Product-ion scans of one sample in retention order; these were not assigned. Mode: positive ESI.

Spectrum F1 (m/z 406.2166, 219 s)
strong (>30%): 406.2158
medium (5-30%): 189.0433 135.0906
weak (<5%): 89.0573 233.0773

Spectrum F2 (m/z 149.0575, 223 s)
strong (>30%): 105.0318 77.0370
medium (5-30%): 149.0578 106.0349 95.0470

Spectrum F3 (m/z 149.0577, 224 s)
strong (>30%): 105.0316
medium (5-30%): 77.0370 149.0578 106.0346
weak (<5%): 95.0470

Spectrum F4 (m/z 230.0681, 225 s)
strong (>30%): 160.9890 105.0317 178.9997
medium (5-30%): 197.0106 149.0581 147.9813 145.0156 215.0201 77.0366 161.9934 106.0353 116.9995 100.9884 165.9916
weak (<5%): 163.0252 180.0037 198.0127

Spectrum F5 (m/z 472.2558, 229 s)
strong (>30%): 472.2552
weak (<5%): 469.2491 261.1118 469.7466 233.0745 257.0640

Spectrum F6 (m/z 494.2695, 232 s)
strong (>30%): 494.2686
weak (<5%): 491.2600

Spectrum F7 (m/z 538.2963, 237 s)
strong (>30%): 538.2950
weak (<5%): 135.0004 535.2915 251.0763 445.2647

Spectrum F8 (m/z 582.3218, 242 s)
strong (>30%): 582.3212
weak (<5%): 580.3012

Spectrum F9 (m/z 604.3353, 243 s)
strong (>30%): 604.3353
weak (<5%): 166.0885 601.3271

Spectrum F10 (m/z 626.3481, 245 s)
strong (>30%): 623.0318 626.3475
medium (5-30%): 624.0335 541.0081
weak (<5%): 542.0102 622.0255 478.9916

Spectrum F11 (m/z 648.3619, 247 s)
strong (>30%): 648.3633
medium (5-30%): 337.1041
weak (<5%): 338.1078

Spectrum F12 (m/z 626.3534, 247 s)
strong (>30%): 623.0319
medium (5-30%): 624.0323 541.0069 626.3495 622.0251
weak (<5%): 477.9929 559.0161 133.0827 476.9919

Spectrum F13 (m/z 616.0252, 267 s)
strong (>30%): 540.0099 261.1084 477.9904 455.9890
medium (5-30%): 558.0165

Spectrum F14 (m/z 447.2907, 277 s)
strong (>30%): 447.2927
medium (5-30%): 160.9899 178.9997 261.1094
weak (<5%): 156.9879

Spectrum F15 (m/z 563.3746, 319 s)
strong (>30%): 563.3752
medium (5-30%): 561.3411
weak (<5%): 337.1078

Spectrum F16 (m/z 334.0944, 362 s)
strong (>30%): 149.0576 105.0315 160.9888 178.9993
medium (5-30%): 197.0101 150.0611 249.0407 106.0350 215.0210
weak (<5%): 267.0514 161.9930 77.0371

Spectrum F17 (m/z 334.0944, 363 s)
strong (>30%): 149.0576 105.0314 160.9888 178.9994
medium (5-30%): 197.0096 150.0615 249.0412 106.0347 215.0205
weak (<5%): 267.0514 161.9923 77.0367

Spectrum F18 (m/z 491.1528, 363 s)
strong (>30%): 334.0944 149.0574 105.0314 475.1054
medium (5-30%): 371.0786 160.9891 476.1089 178.9996 249.0414 335.0968 150.0608 267.0519 197.0097 372.0823 389.0894 106.0350
weak (<5%): 327.0530 345.0636

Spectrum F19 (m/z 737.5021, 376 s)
strong (>30%): 737.5029
weak (<5%): 644.0038

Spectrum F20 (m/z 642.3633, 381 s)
strong (>30%): 339.2895
medium (5-30%): 340.2911 220.0367 109.0980 265.2435 188.0917

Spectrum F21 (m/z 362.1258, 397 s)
strong (>30%): 105.0310 163.0719
medium (5-30%): 178.9983 160.9896 197.0077 215.0195 77.0376
weak (<5%): 161.9905

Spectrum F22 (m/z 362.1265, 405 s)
strong (>30%): 105.0315 163.0731
medium (5-30%): 160.9893 178.9992 243.0973 197.0101 106.0356

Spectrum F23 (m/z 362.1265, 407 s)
strong (>30%): 105.0317 163.0737 160.9896
medium (5-30%): 178.9998 243.0974 197.0105 106.0342
weak (<5%): 164.0760

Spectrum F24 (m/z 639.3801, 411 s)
strong (>30%): 639.3776
medium (5-30%): 637.3715
weak (<5%): 637.7026 133.0854 89.0580 365.1370 595.6861 451.2291 610.6974 247.2005 343.2189 177.1095 135.0801 144.0736 121.0624 463.2536 624.6964 407.2027

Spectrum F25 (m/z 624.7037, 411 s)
strong (>30%): 622.0320
medium (5-30%): 624.7008 623.0347 540.0098
weak (<5%): 477.9906 558.0189

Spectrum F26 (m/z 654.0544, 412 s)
strong (>30%): 654.0518
medium (5-30%): 652.3818 652.0505 610.3534
weak (<5%): 610.0297 610.6954 247.2046 651.4652 144.0746 365.1403 177.1115 451.2266 539.2812 625.0302 650.4494 611.0345 133.0863 617.3685

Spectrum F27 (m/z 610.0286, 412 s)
strong (>30%): 610.0257
medium (5-30%): 608.3525 608.0173
weak (<5%): 133.0847 124.0797 144.0759 177.1099 121.0633 247.2045 89.0579 581.3209 407.2035 165.0899 451.2313 566.3374 452.2320 495.2599 581.6617

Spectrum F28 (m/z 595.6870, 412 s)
strong (>30%): 595.6849
medium (5-30%): 593.6804 593.3462
weak (<5%): 89.0580 594.0170 133.0846 124.0785 177.1114 495.2539 166.0875 247.2054 144.0770 551.3216 221.1364 407.2069 451.2314 121.0641 331.1712

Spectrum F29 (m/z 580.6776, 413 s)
strong (>30%): 580.6763
medium (5-30%): 578.6703 579.0029
weak (<5%): 578.3654 133.0842 121.0637 451.2325 495.2580 536.6470 247.2049 407.2079 578.8683 177.1121 291.2315 165.0905 363.1774 166.0906 271.1533

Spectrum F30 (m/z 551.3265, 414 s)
strong (>30%): 551.3234
medium (5-30%): 549.3168 549.6520
weak (<5%): 133.0847 121.0645 451.2377 89.0584 495.2579 247.2060 407.2064 271.1498 177.1106 375.2000 166.0895 507.2777 147.0780 102.0659 331.1758

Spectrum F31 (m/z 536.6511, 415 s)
strong (>30%): 536.6491
medium (5-30%): 534.6442 534.9787
weak (<5%): 133.0857 534.3433 121.0634 89.0592 495.2600 534.8453 507.2804 247.2053 177.1120 124.0785 271.1511 165.0890 277.0972 331.1717 451.2324

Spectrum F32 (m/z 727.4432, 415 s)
strong (>30%): 727.4412
weak (<5%): 133.0850 177.1111 247.2055 89.0584 724.4332 724.9346 291.2328 121.0639 102.0665 725.4410 165.0908 684.3825 124.0795 155.0992

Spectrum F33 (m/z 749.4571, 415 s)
strong (>30%): 749.4550
weak (<5%): 133.0857 247.2087 177.1119 746.9446 89.0587 746.4445 291.2333 124.0797

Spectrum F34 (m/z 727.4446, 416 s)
strong (>30%): 727.4431
weak (<5%): 133.0853 89.0588 724.4335 724.9403 177.1113 247.2068 102.0665 291.2350 725.4422 121.0642

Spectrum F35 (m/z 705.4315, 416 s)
strong (>30%): 705.4300
weak (<5%): 133.0853 89.0586 702.4222 247.2065 702.9244 177.1118 121.0638 291.2337

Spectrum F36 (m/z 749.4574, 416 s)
strong (>30%): 749.4569
weak (<5%): 177.1112 683.4178 683.9185 746.4451 746.9496 133.0848 89.0588 247.2066 684.4174 691.3962 747.4468 291.2328

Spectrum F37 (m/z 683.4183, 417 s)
strong (>30%): 683.4160
weak (<5%): 133.0858 680.4057 177.1121 247.2070 89.0590 291.2340 680.9112

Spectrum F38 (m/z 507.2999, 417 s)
strong (>30%): 507.3011
medium (5-30%): 505.2970
weak (<5%): 233.0656 485.2758 133.0821 189.0463 496.2715 121.0648 504.3549 451.2390 504.3060 271.1531 191.1053 331.1797 218.1034 207.0509 341.1427 495.2719

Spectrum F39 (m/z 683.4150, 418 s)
strong (>30%): 683.4141
weak (<5%): 133.0852 680.4058 680.9073 89.0587 291.2344 177.1114 121.0633

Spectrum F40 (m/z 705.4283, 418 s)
strong (>30%): 705.4274
weak (<5%): 702.9224 133.0853 639.3905 247.2064 89.0585 639.8844 291.2350 702.4162 365.1392 177.1107 661.9077

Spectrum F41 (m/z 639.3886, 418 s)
strong (>30%): 639.3874
weak (<5%): 636.3799 133.0847 636.8819 89.0582 247.2061 177.1124 121.0635 291.2304 637.3781 596.3275

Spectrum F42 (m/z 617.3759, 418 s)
strong (>30%): 617.3738
weak (<5%): 540.0097 477.9904 614.3625 133.0843 558.0203 121.0631 393.9708 247.2036 455.9862 614.8665 177.1113 475.9946 415.9742 89.0586 331.9567 574.3221 124.0790

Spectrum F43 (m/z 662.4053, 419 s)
strong (>30%): 662.4034
weak (<5%): 133.0840 659.3932 247.2058 177.1107

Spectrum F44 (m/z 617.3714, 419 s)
strong (>30%): 617.3699
weak (<5%): 540.0059 614.3602 558.0167 477.9879 475.9923 614.8641 133.0832 393.9717 455.9876 615.3660 413.9769 247.2014 89.0585 574.3165

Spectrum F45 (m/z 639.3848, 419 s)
strong (>30%): 639.3830
weak (<5%): 133.0837 636.3771 177.1113 636.8790 89.0576 121.0641 291.2317 637.3740

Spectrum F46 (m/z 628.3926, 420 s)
strong (>30%): 595.3565 595.8576
medium (5-30%): 596.3591 133.0833 603.3396 603.8380 407.2054 495.2552 451.2298 625.3610 247.2038 291.2326 89.0579 233.0679 604.3446 177.1104 625.8591 624.8594

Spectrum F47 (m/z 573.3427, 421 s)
strong (>30%): 573.3423
weak (<5%): 570.3328 570.8339 133.0838 571.3319 89.0576 571.0038 121.0627 530.2909 102.0652 124.0800 510.2671 243.1198

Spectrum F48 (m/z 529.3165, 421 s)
strong (>30%): 529.3148
weak (<5%): 526.8068 526.3065 121.0629 527.3120 89.0571 133.0823 247.2025 419.2203 466.2421 199.0911 466.7497 486.2573 271.1470 331.1676 507.2835

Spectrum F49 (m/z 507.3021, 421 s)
strong (>30%): 507.3022
weak (<5%): 121.0626 504.2929 133.0849 247.2036 505.2968 504.8022 89.0574 287.1424 464.2359 407.2063 331.1666 102.0651 149.0907 80.0525 444.7322 93.0675 375.1956

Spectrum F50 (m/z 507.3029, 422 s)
strong (>30%): 507.3019
weak (<5%): 504.7957 121.0629 243.1186 504.3003 419.2257 133.0829 89.0574 375.1968 397.1707 331.1713 505.3086 451.2328 200.0984 315.1776 363.1720 464.2545 444.2295

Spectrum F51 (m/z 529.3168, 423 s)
strong (>30%): 529.3160
weak (<5%): 121.0618 526.3083 133.0834 526.8080 527.3273 341.3077 526.6374 247.2087 419.2251 526.9717 249.1172 124.0786 466.2465 89.0563 243.1145 486.2570

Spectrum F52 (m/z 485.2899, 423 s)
strong (>30%): 485.2888
weak (<5%): 482.2806 483.2948 482.7854 121.0607 89.0580 133.0820 199.0950 271.1488 419.2314 287.1419 422.2208 460.2701

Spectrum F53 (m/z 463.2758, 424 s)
strong (>30%): 463.2778 397.1681 433.1929 379.1577 415.1824
medium (5-30%): 385.1774 451.2005 398.1729 434.1987 121.0634 380.1564 381.1607 461.2547 416.1960

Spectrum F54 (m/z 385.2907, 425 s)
strong (>30%): 385.2912
medium (5-30%): 385.1750

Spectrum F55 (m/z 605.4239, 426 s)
strong (>30%): 605.4238
weak (<5%): 573.3401 603.3613 602.3497 385.1798 602.8406 573.8387 165.0848 495.2525 407.1971

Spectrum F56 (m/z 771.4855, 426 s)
strong (>30%): 771.4879
weak (<5%): 734.4437 734.9439 385.1836 341.2051 133.0784

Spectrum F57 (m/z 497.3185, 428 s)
strong (>30%): 497.3178
medium (5-30%): 379.1618
weak (<5%): 415.1811 433.1877 397.1694 477.3015 494.8124 495.3215 133.0816 385.1776 495.2849 177.1104

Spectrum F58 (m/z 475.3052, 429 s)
strong (>30%): 473.3435 475.3052

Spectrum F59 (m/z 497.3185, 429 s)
strong (>30%): 497.3182
medium (5-30%): 415.1802
weak (<5%): 379.1590 397.1736 433.1967 495.3162 102.0667 89.0564 494.8111 144.0746

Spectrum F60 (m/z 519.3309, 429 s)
strong (>30%): 519.3310 517.3718
weak (<5%): 133.0841 89.0587

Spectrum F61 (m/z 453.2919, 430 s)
strong (>30%): 453.2924
medium (5-30%): 385.1777
weak (<5%): 450.2874 451.7845 89.0569 451.2919 450.7899 177.1116

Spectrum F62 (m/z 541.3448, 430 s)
strong (>30%): 541.3448
weak (<5%): 538.3380 89.0587 385.1810 539.6618 133.0826 538.8377 289.1645 415.1781

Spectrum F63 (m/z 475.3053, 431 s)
strong (>30%): 475.3047 473.3449
weak (<5%): 472.2934 472.7998 89.0555 133.0833 395.1246

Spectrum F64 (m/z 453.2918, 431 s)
strong (>30%): 453.2919
medium (5-30%): 450.2811 385.1747
weak (<5%): 451.2891 189.0498

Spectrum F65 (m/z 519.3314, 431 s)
strong (>30%): 519.3309
medium (5-30%): 517.3702
weak (<5%): 516.3201 516.8240 124.0769 385.1761 133.0812

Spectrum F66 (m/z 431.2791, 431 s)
strong (>30%): 429.3158 431.2783
medium (5-30%): 428.7671 428.2704 311.2922
weak (<5%): 123.0784 355.1888 357.2264 393.3107

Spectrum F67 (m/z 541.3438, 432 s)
strong (>30%): 541.3440
weak (<5%): 133.0852 538.8340 539.3420 379.1588 538.3297 480.2647 89.0616

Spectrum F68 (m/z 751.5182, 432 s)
strong (>30%): 751.5187
weak (<5%): 749.5059

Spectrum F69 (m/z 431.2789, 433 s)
strong (>30%): 431.2790 429.3160
medium (5-30%): 428.7733 429.2735 89.0578
weak (<5%): 428.2691

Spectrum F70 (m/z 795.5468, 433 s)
strong (>30%): 795.5452

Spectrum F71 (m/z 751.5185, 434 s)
strong (>30%): 751.5189

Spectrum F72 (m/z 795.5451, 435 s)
strong (>30%): 795.5451

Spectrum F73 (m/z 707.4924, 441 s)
strong (>30%): 707.4916

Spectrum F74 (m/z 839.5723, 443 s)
strong (>30%): 839.5717
weak (<5%): 837.5689

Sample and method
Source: Homo sapiens
Mass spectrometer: maXis
Study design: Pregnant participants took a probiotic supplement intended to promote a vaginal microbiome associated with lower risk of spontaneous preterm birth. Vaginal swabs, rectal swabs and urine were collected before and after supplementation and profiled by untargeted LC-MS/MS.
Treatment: after probiotic supplement
Material: vaginal swab
Method: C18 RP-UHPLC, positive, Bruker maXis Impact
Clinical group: pregnant
Title: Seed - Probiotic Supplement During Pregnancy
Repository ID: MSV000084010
